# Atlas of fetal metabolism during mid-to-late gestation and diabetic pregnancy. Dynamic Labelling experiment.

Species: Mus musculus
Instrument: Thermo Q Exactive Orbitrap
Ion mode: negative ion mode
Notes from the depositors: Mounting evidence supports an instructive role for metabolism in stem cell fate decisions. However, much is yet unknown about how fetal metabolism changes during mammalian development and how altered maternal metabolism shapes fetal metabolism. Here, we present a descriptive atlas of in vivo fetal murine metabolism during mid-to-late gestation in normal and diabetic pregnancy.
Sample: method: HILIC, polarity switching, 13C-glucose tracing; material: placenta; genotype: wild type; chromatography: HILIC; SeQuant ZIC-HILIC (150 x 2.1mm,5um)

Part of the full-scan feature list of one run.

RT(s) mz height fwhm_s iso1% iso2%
664 464.0953 2.2e4 14 - -
664 167.9428 1.2e4 119 - -
668 166.0451 1.4e4 52 - -
668 456.8325 1.3e4 106 - -
668 253.9050 1.1e4 116 - -
668 260.8786 9.6e3 103 - -
671 462.0648 5.1e4 14 - -
671 230.5284 4.8e4 14 - -
671 161.0916 1.8e4 28 - -
671 818.2587 1.3e4 17 - -
675 216.1341 2.0e4 21 - -
675 180.9246 1.4e4 42 - -
675 286.9107 1.4e4 48 - -
675 286.8891 1.3e4 69 - -
675 214.0473 1.0e4 14 - -
675 226.1073 8.4e3 100 - -
675 281.1495 6.8e3 31 - -
678 432.9688 5.2e4 14 - -
678 189.1231 4.9e4 21 - -
678 204.0322 2.1e4 21 - -
678 246.8967 1.7e4 45 - -
678 248.0222 1.6e4 17 - -
678 171.0734 1.2e4 24 - -
678 116.9194 7.9e3 28 - -
678 116.0238 7.3e3 21 - -
682 131.0810 1.8e5 28 - -
682 134.8931 1.3e5 31 - -
682 114.9325 1.3e5 44 - -
682 192.9099 1.2e5 48 - -
682 196.9019 1.0e5 44 - -
682 497.0632 7.1e4 18 - -
682 402.9931 6.8e4 18 - -
682 273.8820 6.7e4 48 - -
682 118.9253 5.4e4 48 - -
682 601.0063 5.0e4 18 - -
682 99.9242 5.0e4 48 - -
682 176.8938 4.5e4 48 - -
682 136.8900 4.1e4 31 - -
682 585.0444 3.9e4 14 - -
682 622.9882 3.3e4 14 - -
682 350.8588 3.2e4 44 34 -
682 274.8795 3.1e4 48 - -
682 208.9332 2.9e4 52 - -
682 582.0343 2.8e4 14 - -
682 178.9016 2.4e4 48 - -
682 270.8874 2.1e4 48 - -
682 138.9089 2.0e4 48 - -
682 244.8736 1.8e4 34 - -
682 189.0399 1.7e4 21 - -
682 135.8932 1.4e4 21 - -
682 156.9195 1.3e4 38 - -
682 899.2850 1.1e4 18 - -
682 322.8834 1.1e4 96 - -
685 442.0151 8.6e4 21 - -
685 543.9628 8.2e4 17 - -
685 565.9444 5.1e4 17 - -
685 362.0492 3.2e4 21 - -
685 587.9265 3.0e4 17 - -
685 609.9082 1.6e4 14 - -
685 177.9016 1.3e4 41 - -
685 220.8858 1.2e4 116 - -
685 143.9140 9.1e3 17 - -
689 210.9302 1.4e4 48 - -
689 158.9330 6.9e3 45 - -
692 259.0213 2.3e4 21 - -
692 237.0980 2.2e4 21 - -
692 94.9825 1.2e4 17 - -
692 286.9239 9.3e3 48 - -
692 183.1011 7.7e3 17 - -
692 193.0709 7.0e3 31 - -
692 172.0611 6.3e3 18 - -
695 426.8577 1.2e4 103 - -
695 279.9055 7.5e3 34 - -
699 307.9937 1.9e4 133 - -
699 319.8977 1.2e4 123 - -
699 206.9099 1.0e4 110 - -
699 267.9565 8.8e3 49 - -
699 218.9094 8.2e3 38 - -
699 144.0650 6.5e3 14 - -
703 416.8403 3.1e4 123 - -
703 260.9278 2.4e4 139 - -
703 166.0454 1.6e4 52 - -
703 110.9383 1.3e4 132 - -
703 359.8899 1.0e4 96 - -
703 298.8944 9.3e3 86 - -
703 149.0592 6.1e3 24 - -
706 128.0701 9.2e4 18 - -
706 187.1436 7.4e4 21 - -
706 144.9738 3.6e4 106 - -
706 178.9325 2.3e4 407 - -
706 220.9171 1.6e4 164 - -
706 156.9194 1.3e4 55 - -
706 436.8423 1.3e4 110 - -
706 358.8790 1.1e4 110 - -
706 210.0790 8.9e3 72 - -
706 141.0540 7.6e3 18 - -
706 136.9348 7.5e3 28 - -
710 192.9099 8.9e4 75 - -
710 196.9018 8.2e4 68 - -
710 350.8686 4.7e4 126 - -
710 176.8938 3.7e4 68 - -
710 370.8707 2.7e4 123 - -
710 194.9136 1.6e4 58 - -
710 156.9502 1.6e4 324 - -
710 347.9860 1.5e4 119 - -
710 244.8735 1.5e4 55 - -
710 327.9836 1.2e4 413 - -
710 116.9307 1.2e4 24 - -
710 330.8788 1.2e4 106 - -
710 433.9472 1.1e4 116 - -
710 426.9736 7.9e3 55 - -
710 297.9159 7.8e3 55 - -
710 172.9910 7.3e3 58 - -
710 280.2633 7.1e3 45 - -
713 334.8947 1.5e5 123 - -
713 140.9765 1.3e5 454 - -
713 114.9325 1.0e5 65 - -
713 310.8763 8.4e4 129 - -
713 312.9129 6.2e4 126 - -
713 268.9233 5.2e4 129 - -
713 483.9450 2.4e4 116 - -
713 360.8864 2.4e4 126 - -
713 258.9022 1.8e4 167 - -
713 460.8450 1.4e4 119 - -
713 177.9015 1.2e4 58 - -
713 197.9015 1.2e4 41 - -
713 413.9576 1.1e4 93 - -
713 361.0024 1.0e4 106 - -
713 182.9298 8.8e3 76 - -
713 398.8709 7.7e3 41 - -
716 206.9485 1.0e5 369 - -
716 400.8662 7.4e4 119 - -
716 273.8819 6.1e4 75 - -
716 377.9811 5.9e4 126 - -
716 277.9234 5.8e4 129 - -
716 304.8996 3.8e4 123 - -
716 417.9736 3.5e4 123 - -
716 274.8795 2.6e4 51 - -
716 393.9549 1.6e4 397 - -
716 116.9226 1.4e4 21 - -
716 194.8950 1.3e4 21 - -
716 542.7906 9.8e3 65 - -
716 506.8294 9.6e3 48 - -
716 368.8816 9.2e3 93 - -
716 284.8661 8.3e3 20 - -
716 292.1906 8.2e3 72 - -
716 448.8378 8.1e3 44 - -
720 204.9118 1.2e5 404 - -
720 244.9045 9.6e4 171 - -
720 320.8941 4.5e4 129 - -
720 440.8583 2.3e4 110 - -
720 321.0100 1.9e4 389 - -
720 523.9370 1.6e4 106 - -
720 236.9201 1.4e4 116 - -
720 116.9325 1.3e4 91 - -
720 234.9435 1.2e4 103 - -
720 351.8585 1.0e4 55 - -
720 116.0238 8.8e3 48 - -
720 246.9026 8.3e3 41 - -
720 355.0963 7.9e3 17 - -
720 125.0592 7.4e3 45 - -
723 343.8948 2.3e4 123 - -
723 166.0469 1.1e4 48 - -
723 310.9007 1.0e4 82 - -
723 422.8416 9.6e3 93 - -
723 382.8635 9.2e3 58 - -
723 332.8952 7.5e3 34 - -
726 485.1965 1.5e5 24 19 -
726 294.9023 1.4e5 126 - -
726 165.0177 7.2e4 24 - -
726 209.0077 5.5e4 13 - -
726 282.9097 1.8e4 164 - -
726 420.8532 1.7e4 113 - -
726 234.9312 1.3e4 110 - -
726 326.8500 1.2e4 106 - -
726 482.8233 1.1e4 68 - -
726 185.9629 9.4e3 96 - -
726 522.8021 8.0e3 62 - -
726 105.9344 7.4e3 17 - -
730 345.1263 7.8e4 24 12 -
730 367.1080 4.1e4 27 - -
730 507.1782 2.4e4 24 - -
730 473.0719 2.0e4 20 - -
730 112.9357 1.9e4 14 - -
730 407.1004 1.5e4 20 - -
730 434.8532 1.0e4 55 - -
730 526.8166 7.6e3 51 - -
730 274.9240 7.1e3 34 - -
733 187.1186 3.1e4 20 - -
733 293.8976 1.7e4 119 - -
733 286.9239 1.1e4 37 - -
733 499.9189 8.9e3 93 - -
737 199.1049 2.3e4 17 - -
737 305.0690 1.5e4 21 - -
737 157.0966 1.2e4 17 - -
737 320.8734 1.1e4 96 - -
737 253.0851 9.0e3 62 - -
737 384.8563 8.3e3 55 - -
737 272.9206 6.9e3 37 - -
740 171.9588 3.8e4 353 - -
740 371.0407 2.2e4 17 - -
740 300.9019 6.9e3 17 - -
744 217.0711 9.8e3 17 - -
744 321.8939 9.1e3 89 - -
747 376.8587 3.8e4 113 - -
747 166.0454 1.6e4 131 - -
747 120.9948 1.3e4 110 - -
747 229.9339 1.2e4 123 - -
747 359.8691 1.1e4 106 - -
747 182.9871 9.7e3 149 - -
747 342.8715 9.1e3 31 - -
750 209.0892 1.7e4 120 - -
750 246.8967 1.6e4 50 - -
750 476.8176 1.3e4 75 - -
750 380.8606 1.1e4 93 - -
750 184.9365 9.8e3 82 - -
750 178.0528 9.7e3 100 - -
750 315.8838 9.0e3 44 - -
750 279.9054 8.1e3 31 - -
754 276.9001 1.4e4 113 - -
754 286.8891 1.2e4 31 - -
754 316.8908 1.2e4 106 - -
754 216.0874 8.9e3 101 - -
757 277.1831 1.2e4 116 - -
757 259.9197 7.5e3 47 - -
761 386.0064 2.1e5 13 - -
761 172.0599 1.3e5 13 - -
761 407.9883 1.1e5 13 - -
761 110.0232 1.1e5 13 - -
761 111.0072 9.2e4 20 - -
761 146.0442 7.5e4 13 - -
761 159.5260 7.1e4 13 - -
761 128.5258 5.8e4 13 - -
761 208.9331 5.6e4 24 - -
761 284.0400 3.9e4 13 - -
761 401.9802 3.2e4 13 - -
761 483.9837 3.0e4 13 - -
761 379.9985 3.0e4 13 - -
761 336.8972 2.7e4 24 - -
761 286.9107 2.6e4 20 - -
761 462.0016 2.6e4 13 - -
761 358.0165 2.6e4 13 - -
761 210.9302 2.2e4 37 - -
761 276.9309 1.7e4 444 - -
761 154.0493 1.2e4 108 - -
761 343.0620 9.8e3 33 - -
761 122.0313 9.4e3 120 - -
761 335.8992 8.9e3 75 - -
764 232.9233 1.7e5 389 - -
764 136.8901 1.6e4 50 - -
764 246.0560 1.1e4 44 - -
764 132.0286 8.8e3 100 - -
764 184.0606 8.1e3 27 - -
767 183.1011 8.1e3 51 - -
767 200.1722 8.0e3 24 - -
771 462.9892 5.9e4 37 - -
771 210.0843 2.7e4 37 - -
771 199.1324 1.2e4 551 - -
774 134.8930 4.1e4 57 - -
774 145.1014 2.5e4 23 - -
774 478.9626 1.7e4 30 - -
774 236.1039 1.5e4 772 - -
774 116.0238 1.3e4 37 - -
774 260.1281 9.8e3 96 - -
777 357.0251 1.8e5 30 8 -
777 203.0554 1.7e5 26 7 29
777 265.0559 9.9e4 20 - -
777 115.9191 9.4e4 221 - -
777 397.0173 8.7e4 33 11 -
777 459.1404 8.5e4 20 - -
777 230.0744 8.4e4 23 - -
777 251.0612 7.8e4 20 - -
777 419.1480 7.4e4 20 - -
777 525.1116 6.1e4 20 - -
777 223.0865 6.0e4 23 14 30
777 300.0540 5.9e4 20 - -
777 353.1766 5.9e4 17 - -
777 181.0577 5.8e4 27 - -
777 143.0810 5.8e4 27 - -
777 146.0938 5.5e4 20 - -
777 287.0377 5.2e4 23 - -
777 356.1843 5.2e4 30 - -
777 372.9989 5.1e4 23 - -
777 269.0719 4.6e4 20 - -
777 307.0276 4.6e4 23 - -
777 327.0300 4.3e4 30 - -
777 440.1040 3.9e4 27 - -
777 334.1403 3.7e4 23 - -
777 374.1324 3.7e4 23 - -
777 565.1040 3.4e4 23 - -
777 141.0654 3.3e4 30 - -
777 122.0343 3.1e4 156 - -
777 455.1247 2.8e4 17 - -
777 205.0759 2.7e4 17 - -
777 263.0793 2.7e4 23 - -
777 433.1424 2.5e4 17 - -
777 477.1059 2.4e4 17 - -
777 329.1581 2.3e4 27 - -
777 480.0961 2.2e4 30 - -
777 627.2270 2.2e4 13 - -
777 301.0642 2.1e4 17 - -
777 475.1141 2.1e4 13 - -
777 457.0178 2.1e4 20 - -
777 693.1987 2.0e4 13 - -
777 94.9760 2.0e4 153 - -
777 221.1534 2.0e4 560 - -
777 267.0353 1.9e4 27 - -
777 541.0857 1.9e4 17 - -
777 482.9714 1.7e4 20 - -
777 448.9885 1.6e4 20 - -
777 379.0405 1.5e4 17 - -
777 165.0628 1.4e4 23 - -
777 389.0220 1.4e4 17 - -
777 340.0462 1.4e4 20 - -
777 349.0120 1.4e4 17 - -
777 255.0385 1.2e4 37 - -
777 582.9299 1.2e4 17 - -
777 386.1803 1.1e4 123 - -
777 125.0956 1.0e4 344 - -
777 309.0196 9.4e3 13 - -
777 241.0582 9.3e3 33 - -
777 160.8911 9.1e3 17 - -
777 115.0497 8.6e3 50 - -
777 226.1072 8.6e3 53 - -
777 253.0849 8.0e3 23 - -
781 337.1842 3.4e4 37 - -
781 144.0439 2.7e4 701 - -
781 199.0683 2.6e4 23 - -
781 631.0751 2.4e4 23 - -
781 488.9804 2.0e4 27 - -
781 393.0018 1.9e4 30 - -
781 546.0675 1.9e4 30 - -
781 363.0381 1.2e4 17 - -
781 262.1437 1.1e4 335 - -
781 145.0858 1.0e4 37 - -
781 116.9192 8.5e3 17 - -
784 126.0544 4.5e4 50 - -
784 412.9912 3.0e4 30 - -
784 406.0177 2.1e4 30 - -
784 544.9448 1.0e4 20 - -
784 446.0113 9.5e3 27 - -
784 281.1494 9.5e3 61 - -
784 137.0228 8.9e3 73 - -
784 138.0293 8.6e3 26 - -
787 229.0791 5.4e4 40 - -
787 198.9528 3.9e4 746 - -
787 145.0504 3.5e4 305 - -
787 502.9815 2.2e4 40 - -
787 568.9521 1.7e4 33 - -
787 432.9938 1.6e4 30 - -
787 518.9548 9.3e3 30 - -
787 194.9135 7.1e3 17 - -
790 194.0895 5.3e4 43 - -
790 156.9426 3.9e4 409 - -
790 71.0123 8.7e3 53 - -
790 158.0806 8.4e3 27 - -
794 188.0338 3.0e4 701 - -
794 310.9010 8.5e3 27 - -
794 172.9910 8.2e3 116 - -
794 182.9298 8.0e3 36 - -
797 293.8975 1.2e4 197 - -
801 292.8902 2.1e4 176 - -
801 186.1120 1.5e4 817 - -
801 229.9338 1.1e4 17 - -
801 251.9460 1.0e4 20 - -
801 279.9054 8.9e3 96 - -
801 220.9171 8.9e3 17 - -
804 234.9200 1.6e4 342 - -
804 120.9949 1.0e4 20 - -
807 155.9453 6.2e4 379 - -
807 297.9158 9.9e3 20 - -
807 136.9348 8.7e3 56 - -
811 173.9559 8.9e4 419 16 -
811 407.0130 6.5e4 27 - -
811 341.1900 6.4e4 20 - -
811 385.0311 3.0e4 23 - -
811 233.9228 2.6e4 366 - -
811 199.0055 1.6e4 685 - -
811 377.0180 1.4e4 20 - -
811 231.0615 1.1e4 13 - -
811 240.8883 1.1e4 133 - -
811 118.9312 9.5e3 40 - -
811 149.0591 8.2e3 30 - -
811 120.0439 7.1e3 20 - -
814 301.0492 1.9e5 23 8 -
814 369.1961 1.5e5 17 16 -
814 156.0762 1.4e5 23 - -
814 341.0414 7.9e4 23 - -
814 174.9531 6.2e4 368 - -
814 391.1782 5.5e4 20 - -
814 174.1002 4.9e4 27 - -
814 293.0621 4.6e4 23 - -
814 279.0674 3.9e4 23 - -
814 362.1462 3.9e4 23 - -
814 384.1905 3.9e4 23 - -
814 317.0230 3.7e4 23 - -
814 238.8903 3.6e4 13 - -
814 447.0054 3.5e4 23 - -
814 413.1599 3.4e4 13 - -
814 284.0705 3.1e4 20 - -
